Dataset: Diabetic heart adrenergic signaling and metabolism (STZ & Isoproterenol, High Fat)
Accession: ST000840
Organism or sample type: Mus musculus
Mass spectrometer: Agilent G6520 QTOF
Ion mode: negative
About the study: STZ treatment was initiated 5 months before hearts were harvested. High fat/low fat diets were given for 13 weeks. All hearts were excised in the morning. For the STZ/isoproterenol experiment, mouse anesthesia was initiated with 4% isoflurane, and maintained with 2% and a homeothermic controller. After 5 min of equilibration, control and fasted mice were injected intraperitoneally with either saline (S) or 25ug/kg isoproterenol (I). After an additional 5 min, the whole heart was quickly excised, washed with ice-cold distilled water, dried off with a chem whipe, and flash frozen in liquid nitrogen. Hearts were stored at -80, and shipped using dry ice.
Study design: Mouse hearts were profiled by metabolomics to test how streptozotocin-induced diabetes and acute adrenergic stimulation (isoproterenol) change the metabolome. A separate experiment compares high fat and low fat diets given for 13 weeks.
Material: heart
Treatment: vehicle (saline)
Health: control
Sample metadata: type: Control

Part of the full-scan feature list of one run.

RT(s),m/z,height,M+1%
389,379.072,9.6e3,17
391,849.558,4.9e3,-
393,377.072,2.4e4,-
394,848.555,9.1e3,-
400,747.494,9.9e4,-
400,749.499,1.2e4,29
402,850.549,6.5e3,-
404,748.497,4.3e4,-
413,982.963,1.5e4,23
416,643.267,5.0e3,-
422,793.513,8.3e3,-
425,209.998,7.4e3,11
427,816.542,2.6e4,52
427,180.058,2.2e4,-
427,792.509,1.8e4,-
427,844.538,6.2e3,-
428,819.530,9.6e3,-
429,794.507,7.2e3,-
432,818.529,2.1e4,-
433,619.268,5.9e4,33
434,884.509,4.8e3,-
438,820.528,4.8e3,-
439,599.299,2.1e4,32
443,149.979,4.6e3,-
445,182.004,3.4e4,7
450,595.269,1.5e4,-
451,883.506,9.5e3,-
452,857.492,7.9e3,54
453,596.272,5.1e3,-
455,770.489,6.3e3,-
457,773.509,1.3e4,-
462,774.518,2.6e4,45
467,175.035,9.0e3,-
469,149.053,7.7e3,-
474,833.493,8.9e3,-
477,536.487,8.8e3,-
478,131.065,7.0e3,-
478,574.461,6.6e3,-
479,742.515,7.7e3,45
479,834.496,4.9e3,-
